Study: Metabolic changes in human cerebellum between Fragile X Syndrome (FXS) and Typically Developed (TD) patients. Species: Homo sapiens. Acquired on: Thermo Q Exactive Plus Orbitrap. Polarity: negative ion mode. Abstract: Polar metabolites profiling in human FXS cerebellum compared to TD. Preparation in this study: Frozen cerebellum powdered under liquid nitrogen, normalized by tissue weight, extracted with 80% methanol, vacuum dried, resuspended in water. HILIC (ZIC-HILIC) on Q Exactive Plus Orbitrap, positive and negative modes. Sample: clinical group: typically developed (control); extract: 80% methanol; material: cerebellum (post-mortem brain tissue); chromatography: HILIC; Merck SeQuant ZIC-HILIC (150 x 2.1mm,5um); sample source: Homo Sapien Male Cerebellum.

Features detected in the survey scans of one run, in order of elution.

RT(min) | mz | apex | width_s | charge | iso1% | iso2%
3.11 | 135.055 | 2.8e4 | 7 | - | - | -
3.11 | 119.024 | 2.8e4 | 6 | - | - | -
3.11 | 133.059 | 2.7e4 | 12 | - | - | -
3.11 | 191.093 | 2.3e4 | 6 | - | - | -
3.14 | 111.055 | 4.9e4 | 9 | - | - | -
3.14 | 162.913 | 3.9e4 | 114 | - | - | -
3.14 | 97.028 | 2.5e4 | 19 | - | - | -
3.19 | 142.050 | 4.1e4 | 25 | - | - | -
3.19 | 158.081 | 2.7e4 | 26 | - | - | -
3.19 | 275.104 | 2.5e4 | 20 | - | - | -
3.21 | 263.104 | 3.2e4 | 9 | 1 | 9 | -
3.24 | 122.043 | 2.2e4 | 10 | - | - | -
3.26 | 172.105 | 2.4e4 | 25 | - | - | -
3.28 | 147.027 | 2.6e4 | 92 | - | - | -
3.28 | 316.151 | 2.3e4 | 29 | - | - | -
3.33 | 171.067 | 2.0e5 | 18 | - | - | -
3.33 | 130.040 | 1.6e5 | 9 | - | - | -
3.33 | 121.051 | 1.3e5 | 9 | - | - | -
3.33 | 225.089 | 6.0e4 | 3 | - | - | -
3.33 | 108.019 | 5.1e4 | 7 | - | - | -
3.33 | 214.072 | 4.5e4 | 6 | - | - | -
3.33 | 135.055 | 4.5e4 | 4 | - | - | -
3.33 | 184.062 | 4.3e4 | 15 | - | - | -
3.33 | 243.100 | 3.6e4 | 3 | - | - | -
3.33 | 94.029 | 3.4e4 | 23 | - | - | -
3.33 | 239.105 | 3.2e4 | 3 | - | - | -
3.33 | 158.892 | 3.1e4 | 70 | - | - | -
3.33 | 242.105 | 2.5e4 | 9 | - | - | -
3.36 | 107.049 | 2.7e4 | 35 | - | - | -
3.36 | 166.914 | 2.4e4 | 66 | - | - | -
3.38 | 146.027 | 1.4e5 | 16 | - | - | -
3.38 | 170.081 | 3.7e4 | 32 | - | - | -
3.41 | 131.035 | 2.1e5 | 7 | - | - | -
3.41 | 201.124 | 8.1e4 | 31 | - | - | -
3.41 | 125.034 | 6.4e4 | 18 | - | - | -
3.41 | 213.089 | 5.4e4 | 7 | - | - | -
3.41 | 202.073 | 5.2e4 | 7 | - | - | -
3.41 | 151.050 | 4.9e4 | 16 | - | - | -
3.41 | 230.104 | 3.4e4 | 4 | - | - | -
3.41 | 223.073 | 2.6e4 | 4 | - | - | -
3.41 | 122.966 | 2.6e4 | 22 | - | - | -
3.41 | 714.688 | 2.4e4 | 12 | - | - | -
3.43 | 90.922 | 1.1e5 | 40 | - | - | -
3.43 | 176.038 | 4.2e4 | 16 | - | - | -
3.43 | 156.920 | 3.0e4 | 48 | - | - | -
3.46 | 96.959 | 3.4e4 | 10 | - | - | -
3.46 | 137.891 | 2.6e4 | 18 | - | - | -
3.46 | 115.050 | 2.2e4 | 6 | - | - | -
3.48 | 145.051 | 2.2e5 | 6 | - | - | -
3.48 | 113.034 | 4.5e4 | 13 | - | - | -
3.48 | 217.853 | 3.1e4 | 79 | - | - | -
3.50 | 149.060 | 4.3e4 | 63 | - | - | -
3.55 | 183.066 | 7.1e4 | 16 | - | - | -
3.55 | 933.002 | 2.9e4 | 7 | - | - | -
3.55 | 204.913 | 2.5e4 | 56 | - | - | -
3.58 | 100.984 | 1.2e5 | 18 | - | - | -
3.58 | 231.135 | 8.1e4 | 37 | - | - | -
3.58 | 168.998 | 2.7e4 | 10 | - | - | -
3.63 | 116.923 | 2.3e4 | 9 | - | - | -
3.65 | 87.044 | 1.8e5 | 45 | - | - | -
3.65 | 218.969 | 2.8e4 | 29 | - | - | -
3.65 | 115.050 | 2.4e4 | 13 | - | - | -
3.68 | 131.035 | 2.2e5 | 7 | - | - | -
3.68 | 134.035 | 2.0e5 | 7 | - | - | -
3.68 | 130.040 | 2.0e5 | 6 | - | - | -
3.68 | 84.008 | 2.0e5 | 22 | - | - | -
3.68 | 157.051 | 2.0e5 | 6 | - | - | -
3.68 | 136.051 | 1.8e5 | 7 | - | - | -
3.68 | 105.045 | 1.8e5 | 7 | - | - | -
3.68 | 118.040 | 1.7e5 | 6 | - | - | -
3.68 | 186.078 | 1.7e5 | 7 | - | - | -
3.68 | 159.067 | 1.7e5 | 7 | - | - | -
3.68 | 121.051 | 1.4e5 | 7 | - | - | -
3.68 | 122.035 | 1.4e5 | 6 | - | - | -
3.68 | 147.067 | 1.3e5 | 7 | - | - | -
3.68 | 124.050 | 1.3e5 | 6 | - | - | -
3.68 | 162.066 | 1.3e5 | 6 | - | - | -
3.68 | 175.062 | 1.2e5 | 7 | - | - | -
3.68 | 133.051 | 1.1e5 | 7 | - | - | -
3.68 | 144.056 | 1.1e5 | 7 | - | - | -
3.68 | 189.077 | 1.1e5 | 7 | - | - | -
3.68 | 198.078 | 9.8e4 | 7 | - | - | -
3.68 | 137.035 | 9.6e4 | 16 | - | - | -
3.68 | 110.035 | 9.3e4 | 6 | - | - | -
3.68 | 187.062 | 9.3e4 | 6 | - | - | -
3.68 | 146.071 | 8.4e4 | 7 | - | - | -
3.68 | 177.077 | 8.4e4 | 6 | - | - | -
3.68 | 172.062 | 8.1e4 | 7 | - | - | -
3.68 | 149.046 | 8.1e4 | 6 | - | - | -
3.68 | 225.089 | 7.5e4 | 3 | - | - | -
3.68 | 93.008 | 7.4e4 | 7 | - | - | -
3.68 | 202.073 | 6.9e4 | 7 | - | - | -
3.68 | 165.077 | 6.6e4 | 6 | - | - | -
3.68 | 160.051 | 6.6e4 | 6 | - | - | -
3.68 | 108.019 | 6.0e4 | 7 | - | - | -
3.68 | 108.055 | 6.0e4 | 4 | - | - | -
3.68 | 161.045 | 5.9e4 | 7 | - | - | -
3.68 | 173.046 | 5.7e4 | 7 | - | - | -
3.68 | 216.089 | 5.5e4 | 7 | - | - | -
3.68 | 96.055 | 5.5e4 | 7 | - | - | -
3.68 | 123.019 | 5.4e4 | 10 | - | - | -
3.68 | 135.055 | 5.2e4 | 7 | - | - | -
3.68 | 162.077 | 5.1e4 | 6 | - | - | -
3.68 | 191.057 | 5.0e4 | 6 | - | - | -
3.68 | 164.046 | 5.0e4 | 7 | - | - | -
3.68 | 161.082 | 4.4e4 | 6 | - | - | -
3.68 | 166.061 | 4.2e4 | 7 | - | - | -
3.68 | 228.089 | 4.0e4 | 6 | - | - | -
3.68 | 212.094 | 4.0e4 | 7 | - | - | -
3.68 | 116.024 | 4.0e4 | 6 | - | - | -
3.68 | 174.077 | 3.9e4 | 9 | - | - | -
3.68 | 204.088 | 3.8e4 | 6 | - | - | -
3.68 | 230.104 | 3.8e4 | 4 | - | - | -
3.68 | 239.105 | 3.7e4 | 3 | - | - | -
3.68 | 255.100 | 3.4e4 | 4 | - | - | -
3.68 | 242.105 | 2.9e4 | 4 | - | - | -
3.68 | 127.050 | 2.9e4 | 7 | - | - | -
3.68 | 227.104 | 2.5e4 | 4 | - | - | -
3.68 | 226.073 | 2.4e4 | 5 | - | - | -
3.68 | 232.084 | 2.4e4 | 4 | - | - | -
3.68 | 229.084 | 2.3e4 | 5 | - | - | -
3.68 | 200.173 | 2.3e4 | 13 | - | - | -
3.68 | 224.094 | 2.3e4 | 7 | - | - | -
3.77 | 168.066 | 4.7e4 | 13 | - | - | -
3.80 | 177.022 | 8.3e4 | 15 | - | - | -
3.80 | 173.117 | 2.8e4 | 130 | - | - | -
3.82 | 191.082 | 6.3e4 | 18 | - | - | -
3.82 | 291.959 | 4.5e4 | 16 | 1 | 9 | -
3.82 | 152.001 | 3.3e4 | 13 | - | - | -
3.82 | 156.920 | 2.8e4 | 56 | - | - | -
3.82 | 193.036 | 2.5e4 | 13 | - | - | -
3.85 | 101.060 | 1.3e5 | 37 | - | - | -
3.85 | 131.035 | 5.5e4 | 7 | - | - | -
3.85 | 255.089 | 3.5e4 | 14 | - | - | -
3.85 | 114.055 | 3.2e4 | 28 | - | - | -
3.87 | 192.033 | 2.2e5 | 18 | - | - | -
3.89 | 91.029 | 1.7e5 | 13 | - | - | -
3.89 | 80.010 | 5.2e4 | 246 | - | - | -
3.89 | 227.140 | 4.1e4 | 37 | - | - | -
3.89 | 237.090 | 4.0e4 | 3 | - | - | -
3.89 | 228.089 | 4.0e4 | 4 | - | - | -
3.89 | 251.104 | 3.8e4 | 50 | - | - | -
3.89 | 230.104 | 3.3e4 | 4 | - | - | -
3.89 | 239.105 | 3.2e4 | 4 | - | - | -
3.89 | 112.039 | 3.1e4 | 63 | - | - | -
3.89 | 199.061 | 2.6e4 | 12 | - | - | -
3.89 | 212.002 | 2.5e4 | 9 | - | - | -
3.89 | 243.100 | 2.5e4 | 4 | - | - | -
3.89 | 107.037 | 2.4e4 | 13 | - | - | -
3.89 | 224.093 | 2.4e4 | 4 | - | - | -
3.92 | 172.142 | 2.4e4 | 15 | - | - | -
3.97 | 83.024 | 2.2e5 | 6 | - | - | -
3.97 | 709.354 | 2.9e4 | 6 | - | - | -
3.97 | 111.014 | 2.4e4 | 6 | - | - | -
3.99 | 135.944 | 3.2e4 | 35 | - | - | -
3.99 | 112.016 | 2.3e4 | 10 | - | - | -
4.02 | 252.088 | 1.1e5 | 16 | 1 | 17 | -
4.02 | 151.011 | 3.3e4 | 9 | - | - | -
4.02 | 210.945 | 2.8e4 | 9 | - | - | -
4.02 | 155.070 | 2.5e4 | 95 | - | - | -
4.02 | 116.932 | 2.4e4 | 19 | - | - | -
4.04 | 103.039 | 2.2e5 | 6 | - | - | -
4.04 | 114.933 | 2.1e5 | 72 | - | - | -
4.04 | 187.108 | 1.6e5 | 32 | - | - | -
4.07 | 84.008 | 2.0e5 | 47 | - | - | -
4.07 | 162.022 | 3.2e4 | 13 | - | - | -
4.07 | 355.188 | 3.0e4 | 15 | - | - | -
4.09 | 133.051 | 1.0e5 | 6 | - | - | -
4.09 | 115.039 | 1.0e5 | 223 | - | - | -
4.09 | 267.146 | 3.4e4 | 24 | - | - | -
4.09 | 137.046 | 2.8e4 | 10 | - | - | -
4.09 | 918.484 | 2.5e4 | 13 | - | - | -
4.09 | 410.162 | 2.3e4 | 62 | - | - | -
4.11 | 172.062 | 9.9e4 | 12 | - | - | -
4.11 | 203.093 | 4.6e4 | 12 | - | - | -
4.11 | 222.077 | 2.7e4 | 15 | - | - | -
4.11 | 142.040 | 2.6e4 | 10 | - | - | -
4.14 | 120.056 | 2.2e5 | 12 | - | - | -
4.14 | 157.051 | 2.2e5 | 12 | - | - | -
4.14 | 150.066 | 2.0e5 | 12 | - | - | -
4.14 | 163.062 | 1.9e5 | 12 | - | - | -
4.14 | 130.040 | 1.9e5 | 12 | - | - | -
4.14 | 118.040 | 1.8e5 | 12 | - | - | -
4.14 | 159.067 | 1.7e5 | 12 | - | - | -
4.14 | 123.055 | 1.6e5 | 19 | - | - | -
4.14 | 121.051 | 1.5e5 | 12 | - | - | -
4.14 | 147.067 | 1.4e5 | 12 | - | - | -
4.14 | 175.062 | 1.4e5 | 12 | - | - | -
4.14 | 162.066 | 1.3e5 | 12 | - | - | -
4.14 | 189.077 | 1.3e5 | 12 | - | - | -
4.14 | 198.078 | 1.2e5 | 12 | - | - | -
4.14 | 124.050 | 1.2e5 | 13 | - | - | -
4.14 | 107.024 | 1.2e5 | 12 | - | - | -
4.14 | 173.082 | 1.1e5 | 13 | - | - | -
4.14 | 146.071 | 1.1e5 | 12 | - | - | -
4.14 | 177.077 | 9.9e4 | 12 | - | - | -
4.14 | 110.035 | 9.2e4 | 12 | - | - | -
4.14 | 144.056 | 9.0e4 | 12 | - | - | -
4.14 | 187.062 | 8.9e4 | 12 | - | - | -
4.14 | 202.073 | 8.3e4 | 12 | - | - | -
4.14 | 149.046 | 7.9e4 | 12 | - | - | -
4.14 | 213.089 | 7.5e4 | 12 | - | - | -
4.14 | 95.024 | 7.2e4 | 20 | - | - | -
4.14 | 200.094 | 7.0e4 | 12 | - | - | -
4.14 | 201.077 | 6.8e4 | 10 | - | - | -
4.14 | 161.082 | 6.8e4 | 10 | - | - | -
4.14 | 160.051 | 6.7e4 | 12 | - | - | -
4.14 | 108.019 | 6.7e4 | 13 | - | - | -
4.14 | 216.089 | 6.4e4 | 12 | - | - | -
4.14 | 190.073 | 6.4e4 | 12 | - | - | -
4.14 | 93.008 | 6.4e4 | 12 | - | - | -
4.14 | 210.078 | 6.1e4 | 12 | - | - | -
4.14 | 212.094 | 6.1e4 | 12 | - | - | -
4.14 | 133.040 | 5.8e4 | 12 | - | - | -
4.14 | 184.062 | 5.7e4 | 12 | - | - | -
4.14 | 134.071 | 5.7e4 | 12 | - | - | -
4.14 | 165.077 | 5.7e4 | 12 | - | - | -
4.14 | 183.067 | 5.6e4 | 12 | - | - | -
4.14 | 214.073 | 5.4e4 | 10 | - | - | -
4.14 | 96.055 | 5.4e4 | 12 | - | - | -
4.14 | 156.056 | 5.3e4 | 9 | - | - | -
4.14 | 152.045 | 5.3e4 | 15 | - | - | -
4.14 | 158.046 | 5.1e4 | 12 | - | - | -
4.14 | 108.056 | 5.0e4 | 13 | - | - | -
4.14 | 135.055 | 5.0e4 | 13 | - | - | -
4.14 | 188.057 | 5.0e4 | 10 | - | - | -
4.14 | 166.061 | 5.0e4 | 12 | - | - | -
4.14 | 119.024 | 4.7e4 | 12 | - | - | -
4.14 | 164.082 | 4.4e4 | 10 | - | - | -
4.14 | 191.093 | 4.2e4 | 10 | - | - | -
4.14 | 135.067 | 4.1e4 | 10 | - | - | -
4.14 | 230.104 | 4.1e4 | 6 | - | - | -
4.14 | 239.105 | 4.1e4 | 7 | - | - | -
4.14 | 174.078 | 4.0e4 | 6 | - | - | -
4.14 | 138.030 | 3.8e4 | 10 | - | - | -
4.14 | 110.024 | 3.8e4 | 47 | - | - | -
4.14 | 178.061 | 3.6e4 | 9 | - | - | -
4.14 | 162.078 | 3.6e4 | 10 | - | - | -
4.14 | 205.073 | 3.6e4 | 9 | - | - | -
4.14 | 158.071 | 3.5e4 | 9 | - | - | -
4.14 | 176.082 | 3.5e4 | 9 | - | - | -
4.14 | 155.035 | 3.3e4 | 6 | - | - | -
4.14 | 187.081 | 3.2e4 | 6 | - | - | -
4.14 | 226.073 | 3.2e4 | 4 | - | - | -
4.14 | 227.105 | 3.2e4 | 6 | - | - | -
4.14 | 188.093 | 3.2e4 | 10 | - | - | -
4.14 | 94.029 | 3.0e4 | 16 | - | - | -
4.14 | 158.035 | 2.9e4 | 9 | - | - | -
4.14 | 169.051 | 2.8e4 | 9 | - | - | -
4.14 | 257.116 | 2.7e4 | 5 | - | - | -
4.14 | 252.100 | 2.4e4 | 7 | - | - | -
4.14 | 226.109 | 2.4e4 | 9 | - | - | -
4.14 | 172.051 | 2.4e4 | 9 | - | - | -
4.14 | 93.000 | 2.4e4 | 10 | - | - | -
4.14 | 204.913 | 2.3e4 | 36 | - | - | -
4.14 | 244.084 | 2.3e4 | 6 | - | - | -
4.14 | 228.089 | 4.2e4 | 9 | - | - | -
4.16 | 104.042 | 5.8e4 | 13 | - | - | -
4.16 | 242.104 | 2.7e4 | 7 | - | - | -
4.16 | 100.003 | 2.5e4 | 19 | - | - | -
4.16 | 93.016 | 2.5e4 | 37 | - | - | -
4.16 | 152.071 | 2.5e4 | 22 | - | - | -
4.16 | 218.969 | 2.4e4 | 7 | - | - | -
4.19 | 249.063 | 1.0e5 | 12 | - | - | -
4.19 | 213.149 | 2.5e4 | 67 | - | - | -
4.19 | 183.138 | 2.4e4 | 29 | - | - | -
4.21 | 136.051 | 2.1e5 | 13 | - | - | -
4.21 | 186.078 | 2.0e5 | 12 | - | - | -
4.21 | 92.024 | 1.9e5 | 13 | - | - | -
4.21 | 122.035 | 1.5e5 | 12 | - | - | -
4.21 | 82.028 | 1.3e5 | 19 | - | - | -
4.21 | 99.019 | 9.7e4 | 20 | - | - | -
4.21 | 138.066 | 9.7e4 | 13 | - | - | -
4.21 | 173.046 | 8.9e4 | 12 | - | - | -
4.21 | 114.018 | 8.1e4 | 16 | - | - | -
4.21 | 225.089 | 8.0e4 | 4 | - | - | -
4.21 | 125.035 | 7.1e4 | 16 | - | - | -
4.21 | 111.055 | 7.0e4 | 18 | - | - | -
4.21 | 146.035 | 7.0e4 | 12 | - | - | -
4.21 | 161.046 | 6.6e4 | 13 | - | - | -
4.21 | 97.039 | 5.7e4 | 16 | - | - | -
4.21 | 94.003 | 5.5e4 | 6 | - | - | -
4.21 | 191.057 | 5.1e4 | 12 | - | - | -
4.21 | 164.046 | 5.0e4 | 12 | - | - | -
4.21 | 76.003 | 5.0e4 | 6 | - | - | -
4.21 | 120.019 | 4.9e4 | 12 | - | - | -
4.21 | 174.066 | 4.8e4 | 9 | - | - | -
4.21 | 135.030 | 4.7e4 | 10 | - | - | -
4.21 | 150.030 | 4.7e4 | 12 | - | - | -
4.21 | 113.034 | 3.8e4 | 18 | - | - | -
4.21 | 193.072 | 3.7e4 | 10 | - | - | -
4.21 | 243.100 | 3.7e4 | 3 | - | - | -
4.21 | 139.050 | 3.7e4 | 28 | - | - | -
4.21 | 100.039 | 3.6e4 | 20 | - | - | -
4.21 | 119.060 | 3.6e4 | 12 | - | - | -
4.21 | 132.019 | 3.4e4 | 9 | - | - | -
4.21 | 199.062 | 3.3e4 | 13 | - | - | -
4.21 | 72.008 | 3.3e4 | 130 | - | - | -
4.21 | 115.050 | 3.2e4 | 18 | - | - | -
4.21 | 241.084 | 3.2e4 | 8 | - | - | -
4.21 | 127.050 | 3.2e4 | 19 | - | - | -
4.21 | 229.084 | 3.0e4 | 4 | - | - | -
4.21 | 110.043 | 2.8e4 | 25 | - | - | -
4.21 | 116.034 | 2.4e4 | 19 | - | - | -
4.21 | 224.094 | 2.4e4 | 5 | - | - | -
4.21 | 223.073 | 2.3e4 | 12 | - | - | -
4.24 | 151.050 | 5.3e4 | 20 | - | - | -
4.24 | 237.088 | 5.3e4 | 9 | - | - | -
4.24 | 917.982 | 4.1e4 | 15 | - | - | -
4.24 | 199.097 | 2.5e4 | 58 | - | - | -
4.24 | 151.039 | 2.5e4 | 19 | - | - | -
4.24 | 317.045 | 3.1e4 | 22 | 1 | 17 | -
4.26 | 121.028 | 2.0e5 | 9 | 1 | 12 | -
4.26 | 207.077 | 7.9e4 | 16 | - | - | -
4.26 | 287.125 | 3.2e4 | 22 | - | - | -
4.26 | 718.363 | 2.9e4 | 7 | 3 | 66 | -
4.26 | 183.077 | 2.7e4 | 16 | - | - | -
4.27 | 255.099 | 2.1e5 | 14 | 1 | 12 | -
4.29 | 207.087 | 9.9e4 | 16 | - | - | -
4.29 | 157.086 | 9.3e4 | 76 | - | - | -
4.29 | 165.066 | 3.2e4 | 15 | - | - | -
4.31 | 131.035 | 1.5e5 | 6 | - | - | -
4.31 | 100.984 | 1.3e5 | 51 | - | - | -
4.31 | 105.045 | 1.2e5 | 6 | - | - | -
4.31 | 717.694 | 4.7e4 | 34 | 3 | 153 | -
4.31 | 709.353 | 3.7e4 | 9 | - | - | -
4.31 | 172.142 | 2.9e4 | 22 | - | - | -
4.31 | 99.044 | 2.5e4 | 38 | - | - | -
4.33 | 160.061 | 1.1e5 | 18 | - | - | -
4.33 | 138.019 | 2.3e4 | 37 | - | - | -
4.36 | 132.011 | 8.9e4 | 10 | - | - | -
4.36 | 258.146 | 6.5e4 | 19 | 1 | 28 | -
4.36 | 143.034 | 2.6e4 | 32 | - | - | -
4.38 | 708.350 | 8.6e4 | 25 | - | - | -
4.38 | 227.049 | 3.8e4 | 12 | - | - | -
4.38 | 136.996 | 3.5e4 | 7 | - | - | -
4.38 | 116.932 | 2.3e4 | 15 | - | - | -
4.41 | 709.019 | 6.9e4 | 22 | - | - | -
4.41 | 195.033 | 5.9e4 | 13 | - | - | -
4.41 | 221.093 | 2.9e4 | 12 | - | - | -
4.41 | 116.923 | 2.5e4 | 7 | - | - | -
4.43 | 718.362 | 4.8e4 | 9 | - | - | -
4.43 | 220.107 | 4.2e4 | 15 | - | - | -
4.43 | 320.034 | 2.9e4 | 16 | - | - | -
4.43 | 233.972 | 2.8e4 | 6 | - | - | -
4.43 | 122.024 | 2.3e4 | 17 | - | - | -
4.46 | 134.046 | 8.9e4 | 15 | - | - | -
4.46 | 218.092 | 3.1e4 | 17 | - | - | -
4.46 | 217.854 | 2.3e4 | 19 | - | - | -
4.48 | 136.891 | 1.7e5 | 168 | - | - | -
4.48 | 303.081 | 3.0e4 | 18 | - | - | -
4.51 | 316.034 | 5.8e4 | 17 | - | - | -
4.53 | 188.056 | 8.6e4 | 17 | - | - | -
4.53 | 130.050 | 6.8e4 | 6 | - | - | -
4.53 | 437.214 | 6.1e4 | 13 | - | - | -
4.53 | 82.953 | 5.7e4 | 6 | - | - | -
4.53 | 206.046 | 5.3e4 | 142 | - | - | -
4.53 | 131.034 | 5.0e4 | 10 | - | - | -
4.53 | 146.081 | 4.2e4 | 16 | - | - | -
4.53 | 177.077 | 3.7e4 | 6 | - | - | -
4.53 | 129.018 | 3.4e4 | 48 | - | - | -
4.53 | 133.065 | 2.3e4 | 12 | - | - | -
4.53 | 213.124 | 2.3e4 | 29 | - | - | -
4.55 | 240.085 | 7.4e4 | 18 | 1 | 18 | -
4.55 | 709.353 | 2.7e4 | 6 | - | - | -
4.55 | 256.059 | 2.3e4 | 17 | - | - | -
4.58 | 116.070 | 2.7e4 | 139 | - | - | -
4.58 | 320.027 | 2.5e4 | 19 | 1 | 34 | -
4.60 | 121.028 | 2.0e5 | 9 | - | - | -
4.63 | 302.065 | 9.3e4 | 7 | 1 | 10 | 25
4.63 | 186.114 | 2.3e4 | 7 | - | - | -
4.65 | 169.928 | 6.4e4 | 9 | - | - | -
4.65 | 190.894 | 3.5e4 | 6 | - | - | -
4.65 | 142.050 | 3.2e4 | 28 | - | - | -
4.65 | 94.029 | 2.9e4 | 7 | - | - | -
4.65 | 718.362 | 2.7e4 | 7 | - | - | -
4.65 | 182.879 | 2.5e4 | 9 | - | - | -
4.65 | 152.071 | 2.3e4 | 19 | - | - | -
4.65 | 183.102 | 2.3e4 | 38 | - | - | -
4.65 | 200.173 | 2.2e4 | 36 | - | - | -
4.67 | 167.931 | 2.1e5 | 10 | - | - | -
4.67 | 211.976 | 1.1e5 | 13 | - | - | -
4.67 | 131.035 | 4.9e4 | 6 | - | - | -
4.67 | 188.897 | 4.7e4 | 7 | - | - | -
4.67 | 138.909 | 4.3e4 | 124 | - | - | -
4.70 | 169.086 | 3.1e4 | 25 | - | - | -
4.70 | 93.000 | 2.7e4 | 23 | - | - | -
4.72 | 136.891 | 2.0e5 | 12 | - | - | -
4.72 | 99.007 | 2.4e4 | 12 | - | - | -
4.75 | 166.017 | 7.7e4 | 12 | - | - | -
4.75 | 183.138 | 2.3e4 | 29 | - | - | -
4.77 | 289.998 | 4.6e4 | 14 | - | - | -
4.77 | 281.018 | 2.5e4 | 13 | - | - | -
4.77 | 296.100 | 2.3e4 | 9 | - | - | -
4.79 | 100.932 | 1.4e5 | 6 | - | - | -
4.79 | 342.988 | 9.2e4 | 15 | 1 | 15 | -
4.79 | 144.066 | 4.2e4 | 23 | - | - | -
4.79 | 308.063 | 3.5e4 | 15 | - | - | -
4.79 | 135.944 | 3.4e4 | 22 | - | - | -
4.79 | 82.960 | 2.4e4 | 31 | - | - | -
